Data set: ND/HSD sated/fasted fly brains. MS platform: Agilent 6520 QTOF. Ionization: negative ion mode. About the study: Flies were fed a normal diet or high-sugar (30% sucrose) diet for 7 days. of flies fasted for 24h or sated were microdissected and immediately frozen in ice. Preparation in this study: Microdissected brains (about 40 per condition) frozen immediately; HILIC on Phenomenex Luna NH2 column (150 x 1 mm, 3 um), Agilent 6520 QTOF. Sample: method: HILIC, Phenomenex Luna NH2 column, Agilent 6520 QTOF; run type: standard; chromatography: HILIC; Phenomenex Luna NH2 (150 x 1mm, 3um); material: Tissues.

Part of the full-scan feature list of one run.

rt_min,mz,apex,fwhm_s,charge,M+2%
26.78,283.262,5.2e2,13,-,-
26.78,362.050,5.0e2,14,-,-
26.80,176.941,6.1e2,7,-,-
26.80,120.039,5.1e2,23,-,-
26.83,399.863,6.2e2,21,-,-
26.83,537.802,5.6e2,15,-,-
26.85,416.955,5.9e2,14,-,-
26.88,94.981,7.5e2,80,-,-
26.90,365.888,7.5e2,27,-,-
26.90,355.856,6.2e2,36,-,-
26.90,656.787,5.2e2,27,-,-
26.91,272.884,1.4e3,8,-,-
26.91,551.771,8.2e2,11,-,-
26.91,315.255,5.1e2,13,-,-
26.93,259.920,1.1e3,44,-,-
26.93,276.880,8.4e2,9,-,-
26.93,290.906,7.3e2,13,-,-
26.93,477.842,5.8e2,22,-,-
26.93,543.950,5.7e2,8,-,-
26.93,390.866,5.6e2,25,-,-
26.95,174.057,9.4e2,16,-,-
26.95,197.039,8.2e2,12,-,-
26.95,508.811,7.2e2,75,-,-
26.95,339.901,5.3e2,11,-,-
26.95,520.842,5.1e2,10,-,-
26.96,276.878,8.8e2,33,-,-
26.96,390.813,5.1e2,22,-,-
26.98,537.806,6.2e2,27,-,-
27.00,209.068,7.6e2,12,-,-
27.00,313.899,5.8e2,6,-,-
27.00,433.832,5.3e2,48,-,-
27.01,150.937,1.1e3,19,-,-
27.01,440.875,8.4e2,27,-,-
27.01,283.265,8.1e2,10,-,-
27.01,365.892,7.9e2,7,-,-
27.01,167.024,7.1e2,46,-,-
27.03,235.923,7.4e2,40,-,-
27.03,165.134,7.3e2,19,-,-
27.03,345.012,6.2e2,31,-,-
27.03,612.791,6.1e2,13,-,-
